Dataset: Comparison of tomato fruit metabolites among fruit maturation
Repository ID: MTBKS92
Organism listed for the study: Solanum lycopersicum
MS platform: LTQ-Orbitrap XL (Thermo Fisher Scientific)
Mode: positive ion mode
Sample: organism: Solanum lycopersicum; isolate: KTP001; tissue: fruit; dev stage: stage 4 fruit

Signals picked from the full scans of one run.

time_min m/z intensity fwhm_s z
42.78 278.248 4.7e4 17 -
42.84 199.329 6.4e4 13 -
42.84 578.194 3.5e4 21 -
42.87 578.064 4.9e4 13 -
42.87 327.119 4.9e4 21 -
42.93 199.325 7.4e4 32 -
42.93 235.175 4.1e4 39 -
42.96 158.003 2.7e5 826 -
42.99 327.105 5.5e4 7 -
43.12 578.247 3.4e4 11 -
43.15 235.184 6.4e4 43 -
43.15 235.175 5.6e4 32 -
43.18 578.318 3.4e4 19 -
43.24 278.248 5.9e4 15 -
43.34 302.305 4.9e4 17 -
43.34 327.153 4.6e4 13 -
43.49 195.088 1.9e5 77 -
43.49 110.060 5.7e4 15 -
43.49 327.136 5.4e4 51 -
43.49 578.252 3.8e4 19 -
43.52 578.430 4.9e4 17 -
43.56 327.132 5.6e4 19 -
43.65 327.143 4.6e4 34 -
43.74 174.128 3.6e4 24 -
43.77 235.175 6.3e4 43 -
43.96 195.088 1.8e5 175 -
43.99 327.118 5.6e4 11 -
43.99 578.260 4.3e4 15 -
43.99 578.234 4.0e4 15 -
43.99 578.199 3.9e4 11 -
44.02 327.127 5.4e4 7 -
44.02 235.174 4.5e4 13 -
44.18 235.185 6.7e4 62 -
44.18 352.321 4.0e4 19 -
44.27 327.146 5.4e4 11 -
44.27 478.293 5.2e4 15 1
44.27 578.329 3.9e4 15 -
44.30 200.201 6.2e4 19 -
44.34 327.337 6.1e4 15 -
44.34 578.031 3.5e4 11 -
44.37 280.263 1.1e5 19 1
44.37 199.323 6.6e4 26 -
44.37 327.131 6.0e4 15 -
44.49 578.245 3.4e4 39 -
44.55 327.151 4.5e4 19 -
44.65 199.324 6.3e4 23 -
44.68 147.031 8.5e4 2497 -
44.71 327.138 4.7e4 28 -
44.71 578.012 3.8e4 21 -
44.74 327.144 6.4e4 21 -
44.74 577.891 4.0e4 6 -
44.77 289.164 3.9e4 36 -
44.80 235.174 4.3e4 34 -
44.80 578.270 4.0e4 9 -
45.05 577.827 3.7e4 15 -
45.09 577.812 4.4e4 11 -
45.09 577.897 3.5e4 11 -
45.12 145.050 2.3e5 575 -
45.12 327.114 6.3e4 19 -
45.12 235.176 5.5e4 23 -
45.12 111.020 3.8e4 21 -
45.15 123.080 1.3e5 557 -
45.18 577.992 3.5e4 60 -
45.21 235.176 8.3e4 34 -
45.24 130.008 4.6e4 328 -
45.24 577.912 4.5e4 11 -
45.24 327.107 4.1e4 17 -
45.27 199.321 6.6e4 55 -
45.27 115.075 4.9e4 431 -
45.27 577.614 3.6e4 13 3
45.27 577.636 3.4e4 21 3
45.30 282.021 6.6e4 116 -
45.33 235.184 5.6e4 90 -
45.33 235.187 3.7e4 24 -
45.37 520.340 7.2e4 13 1
45.43 327.102 6.5e4 23 -
45.55 577.655 5.2e4 13 -
45.65 287.149 3.5e4 17 -
45.65 235.169 3.5e4 30 -
45.84 132.102 5.7e4 292 -
45.84 327.126 4.1e4 11 -
45.87 235.175 5.5e4 15 -
45.90 577.604 3.6e4 26 -
45.90 577.537 3.4e4 13 -
45.96 280.263 2.5e5 23 1
46.06 199.325 5.5e4 13 -
46.15 327.109 4.9e4 17 -
46.18 199.321 6.5e4 69 -
46.25 327.119 5.5e4 53 -
46.25 350.305 4.0e4 19 -
46.28 520.340 8.6e4 15 1
46.34 327.125 3.5e4 11 -
46.34 577.936 3.5e4 26 -
46.40 577.742 4.0e4 32 -
46.40 199.317 3.7e4 19 -
46.50 235.186 6.3e4 21 -
46.50 235.175 5.6e4 24 -
46.50 577.812 4.2e4 13 -
46.56 327.104 5.0e4 9 -
46.56 297.242 4.0e4 54 -
46.56 577.615 3.6e4 19 -
46.59 237.087 8.2e4 630 -
46.62 280.263 6.2e4 19 -
46.62 213.149 4.3e4 53 -
46.78 199.317 6.2e4 22 -
46.81 327.131 4.9e4 19 -
46.90 102.092 4.4e4 9 -
46.93 167.013 7.1e4 305 -
46.93 454.293 4.1e4 17 -
46.96 327.120 4.0e4 15 -
46.99 226.217 1.6e5 19 1
46.99 577.739 4.6e4 9 -
47.03 195.088 1.9e5 121 -
47.06 577.550 3.6e4 13 -
47.09 577.649 4.0e4 15 -
47.12 235.175 5.0e4 28 -
47.15 194.081 1.3e5 2188 -
47.18 327.100 5.2e4 9 -
47.21 577.689 3.6e4 54 -
47.28 199.318 5.8e4 13 -
47.34 199.318 7.4e4 43 -
47.34 577.618 3.5e4 19 -
47.40 577.642 3.9e4 47 -
47.40 290.160 3.6e4 56 -
47.46 327.152 6.0e4 13 -
47.50 235.175 5.9e4 21 -
47.59 199.317 6.4e4 11 -
47.59 577.749 4.0e4 11 -
47.59 577.768 3.6e4 26 -
47.68 577.914 4.3e4 7 -
47.68 327.135 4.0e4 17 -
47.68 350.305 3.4e4 35 -
47.80 327.157 4.9e4 13 -
47.83 127.039 1.6e5 247 -
47.83 327.146 4.9e4 20 -
47.89 327.150 4.6e4 13 -
47.93 368.316 4.3e4 18 -
47.96 341.316 6.5e4 20 1
47.99 226.217 4.1e4 20 -
48.02 327.135 4.1e4 17 -
48.08 327.140 4.8e4 33 -
48.08 199.311 4.1e4 13 -
48.24 577.974 4.2e4 8 -
48.24 577.858 3.4e4 8 -
48.27 235.185 8.4e4 19 -
48.27 235.175 7.5e4 22 -
48.27 199.316 5.5e4 15 -
48.30 496.340 8.6e4 15 -
48.33 327.142 4.5e4 13 -
48.39 327.138 5.3e4 21 -
48.46 327.130 4.7e4 9 -
48.58 199.314 6.1e4 11 -
48.70 296.258 2.0e5 23 1
48.70 327.133 5.8e4 19 -
48.70 578.163 3.8e4 43 -
48.70 578.228 3.5e4 39 -
48.77 578.142 4.0e4 15 -
48.80 327.127 3.9e4 9 -
48.83 199.315 7.5e4 8 -
48.83 327.137 7.0e4 13 -
48.83 578.342 4.3e4 19 -
48.83 578.258 3.8e4 15 -
48.86 577.963 3.8e4 26 3
48.89 127.039 1.8e5 292 -
48.96 578.049 3.5e4 19 -
48.99 327.121 5.8e4 17 -
48.99 578.069 3.4e4 13 -
49.05 811.918 3.4e4 11 -
49.11 282.222 3.6e4 98 -
49.18 199.312 7.3e4 92 -
49.18 327.140 4.7e4 15 -
49.18 309.989 4.0e4 6 -
49.18 577.920 3.8e4 26 -
49.21 237.187 6.7e4 579 -
49.21 327.129 6.2e4 9 -
49.21 578.103 3.7e4 21 -
49.24 132.004 7.5e4 860 -
49.24 577.882 4.6e4 19 -
49.27 327.145 3.7e4 11 -
49.30 578.038 5.4e4 11 -
49.30 578.071 3.4e4 15 -
49.33 199.309 6.9e4 23 -
49.33 327.135 5.4e4 23 -
49.36 578.164 3.5e4 13 -
49.40 235.176 6.7e4 77 -
49.46 195.088 1.6e5 414 -
49.49 577.902 3.4e4 32 -
49.55 327.120 5.3e4 19 -
49.55 577.932 4.0e4 24 -
49.58 327.135 4.2e4 6 -
49.68 327.123 4.0e4 11 -
49.74 327.110 5.1e4 21 -
49.74 577.876 3.5e4 11 -
49.86 327.129 4.2e4 24 -
49.86 235.188 3.6e4 11 -
49.89 296.258 4.8e4 28 -
49.89 578.012 3.6e4 19 -
49.96 269.247 5.6e4 32 1
50.05 235.174 5.2e4 9 -
50.08 327.096 4.5e4 15 -
